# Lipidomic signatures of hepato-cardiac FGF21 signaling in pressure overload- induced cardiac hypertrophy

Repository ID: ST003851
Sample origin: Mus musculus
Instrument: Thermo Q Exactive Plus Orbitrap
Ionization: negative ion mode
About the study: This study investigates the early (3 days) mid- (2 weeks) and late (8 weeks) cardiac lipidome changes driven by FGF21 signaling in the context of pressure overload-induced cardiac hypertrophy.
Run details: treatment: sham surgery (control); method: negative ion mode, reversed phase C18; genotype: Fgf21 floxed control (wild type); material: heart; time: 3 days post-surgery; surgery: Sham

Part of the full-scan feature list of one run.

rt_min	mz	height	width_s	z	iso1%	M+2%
8.58	281.0057	6.4e4	24	-	-	-
8.59	1029.5262	1.1e5	15	-	-	-
8.59	356.9997	1.1e5	5	-	-	-
8.59	994.5747	9.2e4	2	-	-	-
8.59	533.0426	6.8e4	39	-	-	-
8.59	875.5995	6.4e4	3	-	-	-
8.60	864.6133	2.0e5	6	1	44	-
8.60	820.5603	1.5e5	4	-	-	-
8.60	395.0153	8.5e4	22	-	-	-
8.60	363.0292	7.8e4	4	-	-	-
8.60	461.0437	7.0e4	36	-	-	-
8.60	639.0286	6.5e4	10	-	-	-
8.60	547.0583	6.3e4	24	-	-	-
8.61	204.9395	1.5e5	48	-	-	-
8.61	190.8873	1.0e5	10	-	-	-
8.61	665.0443	6.8e4	10	-	-	-
8.62	870.4465	1.9e5	9	-	-	-
8.62	778.6067	1.2e5	8	-	-	-
8.62	206.9719	1.1e5	13	-	-	-
8.62	174.9976	7.2e4	4	-	-	-
8.62	206.9417	6.7e4	10	-	-	-
8.63	176.9970	9.0e4	32	-	-	-
8.63	716.5666	7.7e4	7	-	-	-
8.63	835.5594	7.3e4	12	-	-	-
8.63	559.0216	6.7e4	37	-	-	-
8.63	549.0178	6.3e4	7	-	-	-
8.64	672.4986	1.1e5	16	-	-	-
8.64	371.0153	1.1e5	67	-	-	-
8.64	423.0084	1.0e5	4	-	-	-
8.64	413.0256	8.5e4	17	-	-	-
8.64	367.0040	8.4e4	14	-	-	-
8.64	219.7764	7.6e4	8	-	-	-
8.65	992.5693	3.2e5	18	-	-	-
8.65	932.5437	2.5e5	11	-	-	-
8.65	946.5809	1.8e5	20	1	65	-
8.65	870.5608	1.3e5	9	-	-	-
8.65	934.5441	1.1e5	5	-	-	-
8.65	579.0280	1.1e5	33	-	-	-
8.65	443.0165	8.5e4	6	-	-	-
8.65	158.8918	6.6e4	9	-	-	-
8.67	871.4462	2.9e5	14	-	-	-
8.67	162.8922	2.6e5	20	-	-	-
8.67	160.8914	1.3e5	12	-	-	-
8.67	152.9956	8.8e4	5	-	-	-
8.67	334.9973	7.2e4	17	-	-	-
8.67	202.9388	1.6e5	10	-	-	-
8.67	913.5806	1.3e5	8	-	-	-
8.67	599.0348	9.2e4	16	-	-	-
8.67	180.9723	8.9e4	7	-	-	-
8.67	178.9767	7.0e4	38	-	-	-
8.69	993.5737	2.3e5	17	-	-	-
8.69	895.5822	1.7e5	13	-	-	-
8.69	715.5702	1.5e5	7	-	-	-
8.69	933.5458	1.5e5	11	-	-	-
8.69	877.7383	1.3e5	10	-	-	-
8.69	353.0248	1.1e5	15	-	-	-
8.69	198.9408	8.9e4	11	-	-	-
8.69	557.0253	8.7e4	44	-	-	-
8.69	848.5465	8.6e4	18	-	-	-
8.69	286.9963	6.5e4	10	-	-	-
8.70	319.0026	1.1e5	25	-	-	-
8.70	315.0078	8.1e4	23	-	-	-
8.70	293.1763	7.9e4	19	-	-	-
8.70	159.0650	7.4e4	19	-	-	-
8.70	199.0014	6.3e4	8	-	-	-
8.70	609.0184	6.2e4	7	-	-	-
8.71	763.5130	7.1e4	10	-	-	-
8.72	822.4399	2.8e5	8	1	47	-
8.72	819.5598	2.7e5	6	-	-	-
8.72	816.5557	1.4e5	8	-	-	-
8.72	872.4474	1.1e5	4	-	-	-
8.72	803.5442	8.0e4	4	-	-	-
8.72	161.8928	7.7e4	43	-	-	-
8.74	896.5864	1.2e5	15	-	-	-
8.74	477.0183	8.4e4	12	-	-	-
8.74	367.0204	6.4e4	17	-	-	-
8.75	793.5494	1.1e5	12	-	-	-
8.75	493.0128	7.4e4	5	-	-	-
8.75	607.0412	7.1e4	13	-	-	-
8.75	531.0275	6.9e4	12	-	-	-
8.75	601.0306	6.8e4	5	-	-	-
8.76	1026.5235	2.3e5	13	-	-	-
8.76	862.5623	2.0e5	12	-	-	-
8.76	413.0058	9.4e4	11	-	-	-
8.76	180.9723	7.4e4	3	-	-	-
8.76	587.0155	7.1e4	15	-	-	-
8.76	553.0502	7.0e4	9	-	-	-
8.77	300.9919	1.1e5	5	-	-	-
8.78	337.0298	1.0e5	5	-	-	-
8.78	194.9877	8.1e4	35	-	-	-
8.78	527.0351	6.8e4	5	-	-	-
8.78	499.0210	6.8e4	38	-	-	-
8.78	595.0225	6.3e4	16	-	-	-
8.79	273.0169	1.3e5	38	-	-	-
8.79	543.0469	9.9e4	5	-	-	-
8.79	257.0051	9.1e4	38	-	-	-
8.79	591.0277	7.7e4	3	-	-	-
8.79	890.4649	7.2e4	6	-	-	-
8.79	509.0245	7.0e4	7	-	-	-
8.79	317.0046	6.9e4	5	-	-	-
8.79	547.0584	6.8e4	39	-	-	-
8.79	495.0285	6.2e4	20	-	-	-
8.80	719.5421	1.1e5	6	-	-	-
8.80	718.5240	9.9e4	7	-	-	-
8.80	429.0369	7.7e4	36	-	-	-
8.80	836.5452	7.3e4	4	-	-	-
8.80	234.9832	7.1e4	32	-	-	-
8.80	597.0188	6.5e4	21	-	-	-
8.81	899.4624	1.0e5	11	-	-	-
8.81	529.0308	9.6e4	44	-	-	-
8.81	565.0124	8.0e4	10	-	-	-
8.81	503.0158	6.8e4	10	-	-	-
8.81	835.5338	6.7e4	17	-	-	-
8.81	860.4543	6.6e4	8	-	-	-
8.81	631.0411	6.3e4	16	-	-	-
8.83	1482.0919	1.8e5	8	1	91	48
8.83	156.8936	1.0e5	27	-	-	-
8.83	201.9399	9.4e4	53	-	-	-
8.83	557.0622	8.0e4	6	-	-	-
8.83	381.0196	7.6e4	6	-	-	-
8.83	331.0221	7.3e4	9	-	-	-
8.83	453.0184	7.1e4	44	-	-	-
8.83	728.5249	6.9e4	11	-	-	-
8.83	190.9927	6.3e4	10	-	-	-
8.84	519.0270	1.0e5	18	-	-	-
8.84	212.9972	7.0e4	4	-	-	-
8.84	215.0130	7.0e4	35	-	-	-
8.84	505.0119	6.8e4	36	-	-	-
8.84	221.0037	6.4e4	32	-	-	-
8.85	718.5417	2.4e5	8	1	45	-
8.85	896.4602	1.9e5	15	-	-	-
8.85	927.4909	1.7e5	10	1	61	-
8.85	892.5384	1.4e5	8	1	61	-
8.85	387.0271	1.3e5	40	-	-	-
8.85	283.0012	1.0e5	37	-	-	-
8.85	846.5484	9.0e4	12	-	-	-
8.85	565.0488	8.9e4	43	-	-	-
8.85	533.0060	7.7e4	11	-	-	-
8.85	639.0656	7.4e4	24	-	-	-
8.85	633.0371	7.3e4	69	-	-	-
8.85	200.9392	6.3e4	8	-	-	-
8.86	836.5816	2.7e5	15	1	52	-
8.86	229.0089	1.1e5	35	-	-	-
8.86	643.0406	8.1e4	39	-	-	-
8.86	577.0317	7.9e4	39	-	-	-
8.86	527.0152	7.1e4	26	-	-	-
8.86	164.9956	6.9e4	38	-	-	-
8.86	481.0299	6.7e4	41	-	-	-
8.87	233.0039	1.6e5	29	-	-	-
8.87	333.0185	1.0e5	40	-	-	-
8.87	926.4932	1.0e5	9	-	-	-
8.87	479.0338	8.7e4	38	-	-	-
8.87	368.9997	8.4e4	32	-	-	-
8.87	651.0285	6.9e4	10	-	-	-
8.87	449.0238	6.9e4	15	-	-	-
8.87	377.0249	6.2e4	10	-	-	-
8.89	850.5977	1.4e5	14	1	54	-
8.89	768.5324	9.5e4	7	-	-	-
8.89	202.9928	9.4e4	40	-	-	-
8.89	563.0158	7.6e4	17	-	-	-
8.89	238.9945	7.4e4	35	-	-	-
8.89	284.9971	7.1e4	40	-	-	-
8.89	814.5979	3.3e5	11	1	45	-
8.89	230.9880	7.8e4	10	-	-	-
8.89	262.9950	7.7e4	28	-	-	-
8.89	909.4580	7.7e4	9	1	65	-
8.89	411.0099	6.4e4	10	-	-	-
8.90	369.0361	9.8e4	31	-	-	-
8.90	245.0041	8.3e4	14	-	-	-
8.90	589.0318	6.9e4	16	-	-	-
8.90	297.1628	6.8e4	36	-	-	-
8.90	274.9960	6.4e4	24	-	-	-
8.90	561.0189	6.3e4	4	-	-	-
8.91	186.9978	9.8e4	34	-	-	-
8.91	517.0311	7.0e4	36	-	-	-
8.91	601.0306	6.9e4	39	-	-	-
8.91	545.0429	6.7e4	14	-	-	-
8.91	224.9952	6.5e4	34	-	-	-
8.91	185.0021	6.3e4	35	-	-	-
8.92	265.0106	9.6e4	44	-	-	-
8.92	212.9971	8.9e4	4	-	-	-
8.92	216.9923	7.7e4	41	-	-	-
8.92	647.0529	6.8e4	34	-	-	-
8.93	173.9250	2.0e5	24	-	-	-
8.93	187.9772	1.5e5	28	-	-	-
8.93	209.0035	1.4e5	27	-	-	-
8.93	152.9956	1.2e5	15	-	-	-
8.93	339.0086	9.5e4	39	-	-	-
8.93	276.9917	7.8e4	34	-	-	-
8.93	559.0216	7.3e4	33	-	-	-
8.93	493.0497	6.7e4	27	-	-	-
8.93	319.0390	6.2e4	10	-	-	-
8.94	342.8555	1.4e5	25	-	-	-
8.94	405.0172	1.3e5	38	-	-	-
8.94	340.8600	1.1e5	24	-	-	-
8.94	246.9998	1.1e5	34	-	-	-
8.94	447.0277	9.0e4	35	-	-	-
8.94	391.0024	9.0e4	38	-	-	-
8.94	611.0342	8.1e4	80	-	-	-
8.94	473.2831	7.0e4	44	-	-	-
8.95	222.8838	1.4e5	5	-	-	-
8.95	579.0279	9.0e4	42	-	-	-
8.95	762.5664	7.3e4	12	-	-	-
8.95	252.9906	6.6e4	40	-	-	-
8.95	367.0041	6.2e4	15	-	-	-
8.97	341.8579	1.1e5	26	-	-	-
8.97	818.5562	1.0e5	3	1	49	-
8.97	365.0248	9.5e4	31	-	-	-
8.97	307.0024	8.0e4	36	-	-	-
8.97	615.0463	7.0e4	39	-	-	-
8.97	397.0114	6.9e4	23	-	-	-
8.97	639.0292	6.5e4	9	-	-	-
8.97	204.9885	6.5e4	35	-	-	-
8.98	812.5820	1.0e5	16	1	54	-
8.98	308.9982	9.9e4	26	-	-	-
8.98	162.9975	9.1e4	38	-	-	-
8.98	501.0362	8.5e4	43	-	-	-
8.98	356.9997	8.4e4	24	-	-	-
8.98	205.0086	7.6e4	18	-	-	-
8.98	279.0064	7.5e4	30	-	-	-
8.98	515.0150	7.4e4	38	-	-	-
8.98	539.0346	7.3e4	44	-	-	-
8.98	171.0188	7.2e4	41	-	-	-
8.98	401.0426	6.3e4	37	-	-	-
8.98	171.0063	6.2e4	31	-	-	-
8.99	373.0110	1.4e5	34	-	-	-
8.99	821.5667	8.9e4	19	-	-	-
8.99	511.0401	7.9e4	29	-	-	-
8.99	397.0311	7.6e4	36	-	-	-
8.99	399.0268	6.9e4	23	-	-	-
8.99	223.0193	6.9e4	28	-	-	-
8.99	433.0485	6.7e4	33	-	-	-
9.00	218.9880	1.4e5	83	-	-	-
9.00	301.0118	7.3e4	39	-	-	-
9.01	291.0074	1.3e5	34	-	-	-
9.01	206.9878	7.9e4	46	-	-	-
9.01	389.0063	7.8e4	40	-	-	-
9.01	563.0335	6.3e4	36	-	-	-
9.02	744.5391	1.3e5	10	-	-	-
9.02	212.9972	1.1e5	6	-	-	-
9.03	923.4745	1.7e5	13	-	-	-
9.03	890.4655	7.0e4	9	-	-	-
9.03	875.4732	6.9e4	9	-	-	-
9.04	952.5079	2.4e5	19	-	-	-
9.04	497.0247	1.0e5	11	-	-	-
9.04	289.0117	9.2e4	15	-	-	-
9.04	164.8943	6.6e4	46	-	-	-
9.05	383.0155	9.6e4	41	-	-	-
9.05	230.9881	7.4e4	10	-	-	-
9.05	417.0174	7.0e4	40	-	-	-
9.05	545.0427	6.7e4	3	-	-	-
9.05	607.0594	6.6e4	36	-	-	-
9.07	745.5602	1.9e5	17	-	-	-
9.07	874.4711	1.1e5	10	-	-	-
9.07	419.0330	9.8e4	34	-	-	-
9.07	924.4778	9.5e4	10	-	-	-
9.07	379.0207	7.9e4	17	-	-	-
9.07	363.0094	6.7e4	26	-	-	-
9.08	159.9775	1.7e5	40	-	-	-
9.08	159.8926	1.4e5	44	-	-	-
9.08	846.4445	1.1e5	10	-	-	-
9.08	955.5096	1.0e5	17	-	-	-
9.08	750.5664	8.7e4	8	-	-	-
9.08	513.0359	7.7e4	16	-	-	-
9.08	321.0181	7.7e4	37	-	-	-
9.08	403.0218	7.1e4	41	-	-	-
9.08	741.5926	7.1e4	9	-	-	-
9.08	581.0245	7.1e4	22	-	-	-
9.08	339.2004	6.8e4	9	-	-	-
9.08	575.0530	6.8e4	34	-	-	-
9.08	697.0500	6.3e4	27	-	-	-
9.09	1458.0910	1.8e5	10	1	122	-
9.09	745.5462	1.0e5	8	-	-	-
9.09	401.0060	9.4e4	15	-	-	-
9.09	248.9991	7.7e4	44	-	-	-
9.10	200.9972	1.3e5	40	-	-	-
9.10	323.0138	1.3e5	30	-	-	-
9.10	866.5931	1.3e5	9	-	-	-
9.10	212.9972	1.1e5	5	-	-	-
9.10	485.0248	9.4e4	39	-	-	-
9.10	437.0236	9.2e4	40	-	-	-
9.10	427.0213	8.1e4	37	-	-	-
9.10	182.9864	7.3e4	34	-	-	-
9.11	220.8867	1.9e5	5	-	-	-
9.11	222.8838	1.3e5	4	-	-	-
9.11	701.5232	1.3e5	11	-	-	-
9.11	843.5951	8.4e4	12	-	-	-
9.11	154.9913	7.3e4	38	-	-	-
9.11	741.5827	7.0e4	8	-	-	-
9.11	746.5619	6.4e4	5	-	-	-
9.12	918.5547	2.5e5	18	-	-	-
9.12	798.4403	2.4e5	11	1	57	-
9.12	954.5081	2.3e5	19	-	-	-
9.12	200.1184	9.8e4	37	-	-	-
9.12	483.0089	7.8e4	18	-	-	-
9.12	547.0217	7.7e4	32	-	-	-
9.12	523.0403	6.3e4	33	-	-	-
9.13	1460.0972	1.0e5	10	-	-	-
9.13	515.0516	8.1e4	40	-	-	-
9.13	298.9963	8.0e4	33	-	-	-
9.13	537.0181	7.2e4	38	-	-	-
9.13	349.0134	7.2e4	16	-	-	-
9.13	920.5601	6.6e4	13	-	-	-
9.15	222.9994	1.1e5	43	-	-	-
9.15	385.0116	7.8e4	4	-	-	-
9.15	245.0039	7.4e4	4	-	-	-
9.15	358.9959	7.3e4	35	-	-	-
9.15	824.5826	7.0e4	11	1	62	-
9.15	459.0277	6.5e4	32	-	-	-
9.15	822.5695	6.4e4	15	-	-	-
9.16	850.5612	3.1e5	24	-	-	-
9.16	872.5646	1.5e5	18	1	63	-
9.16	842.5928	1.4e5	11	-	-	-
9.16	212.9970	1.0e5	3	-	-	-
9.16	234.9996	9.2e4	35	-	-	-
9.16	730.5316	8.1e4	13	-	-	-
9.16	187.0965	7.8e4	22	-	-	-
9.16	281.0056	7.0e4	43	-	-	-
9.17	808.5882	2.2e5	17	-	-	-
9.17	919.5577	1.5e5	18	-	-	-
9.17	451.0392	9.3e4	48	-	-	-
9.18	827.6289	1.4e5	12	1	61	-
9.18	152.9956	1.3e5	24	-	-	-
9.18	245.0038	8.7e4	6	-	-	-
9.18	455.0145	8.6e4	37	-	-	-
9.18	367.0204	6.3e4	17	-	-	-
9.19	851.5642	1.5e5	19	-	-	-
9.19	906.6232	6.8e4	11	-	-	-
9.19	180.9905	6.5e4	35	-	-	-
9.20	729.5280	2.8e5	10	-	-	-
9.20	259.0010	1.4e5	38	-	-	-
9.20	697.4916	1.4e5	7	-	-	-
9.20	305.0232	1.0e5	70	-	-	-
9.20	583.0397	8.9e4	42	-	-	-
9.20	1087.7397	7.4e4	9	1	73	-
9.20	207.0043	7.4e4	35	-	-	-
9.20	336.9935	7.2e4	32	-	-	-
9.20	332.9984	6.8e4	17	-	-	-
9.20	573.0370	6.3e4	8	-	-	-
9.21	650.4983	1.9e5	8	1	37	-
9.21	176.9970	9.0e4	33	-	-	-
9.21	187.1060	7.5e4	34	-	-	-
9.21	255.0061	7.4e4	30	-	-	-
9.21	899.4745	7.1e4	7	-	-	-
9.21	445.0121	6.8e4	36	-	-	-
9.21	224.9977	6.7e4	39	-	-	-
9.21	195.0065	6.6e4	35	-	-	-
9.22	241.0102	1.5e5	41	-	-	-
9.22	599.5014	1.5e5	8	1	37	-
9.22	255.0261	8.3e4	37	-	-	-
9.23	696.4884	2.6e5	8	-	-	-
9.23	909.4588	2.3e5	8	1	56	-
9.23	763.5389	1.6e5	10	-	-	-
9.23	864.5692	6.9e4	24	-	-	-
9.23	471.0092	6.9e4	10	-	-	-
9.24	331.0029	7.7e4	36	-	-	-
9.24	409.0309	7.2e4	13	-	-	-
9.24	190.9928	7.2e4	24	-	-	-
9.24	395.0155	6.4e4	11	-	-	-
9.24	264.9909	6.2e4	32	-	-	-
9.26	197.0022	8.6e4	44	-	-	-
9.26	180.9884	8.4e4	38	-	-	-
9.26	511.0400	7.7e4	14	-	-	-
9.26	295.0014	7.5e4	42	-	-	-
9.26	495.0455	6.5e4	10	-	-	-
9.27	212.9972	8.2e4	7	-	-	-
9.27	605.0439	6.3e4	39	-	-	-
9.28	863.5658	1.7e5	29	-	-	-
9.28	245.0040	7.5e4	6	-	-	-
9.28	212.9101	7.3e4	13	-	-	-
9.28	483.0454	7.3e4	12	-	-	-
9.28	230.9882	6.9e4	12	-	-	-
9.28	220.9837	6.9e4	35	-	-	-
9.28	665.0439	6.6e4	38	-	-	-
9.28	236.9953	6.3e4	11	-	-	-
9.29	605.0636	6.6e4	7	-	-	-
9.30	399.0267	6.9e4	6	-	-	-
9.30	653.0444	6.8e4	11	-	-	-
9.31	838.5607	2.2e5	32	-	-	-
9.31	1003.5222	1.6e5	10	1	76	-
9.31	839.6003	8.8e4	15	-	-	-
9.31	569.0244	7.4e4	33	-	-	-
9.31	864.6132	7.0e4	7	-	-	-
9.31	449.0070	6.8e4	12	-	-	-
9.31	549.0372	6.2e4	7	-	-	-
9.32	767.5438	9.0e4	15	-	-	-
9.32	431.0161	8.2e4	31	-	-	-
9.32	320.9982	7.5e4	29	-	-	-
9.32	475.0219	7.3e4	26	-	-	-
9.32	697.0496	7.2e4	9	-	-	-
9.32	901.5808	7.1e4	4	-	-	-
9.32	850.5967	6.7e4	9	-	-	-
9.32	495.0090	6.6e4	23	-	-	-
9.33	331.0225	8.8e4	8	-	-	-
9.33	245.0039	8.6e4	7	-	-	-
9.33	317.0069	7.7e4	11	-	-	-
9.33	591.0280	6.3e4	17	-	-	-
9.34	1002.5232	1.1e5	8	-	-	-
9.34	467.0143	7.9e4	27	-	-	-
9.34	559.0410	6.8e4	12	-	-	-
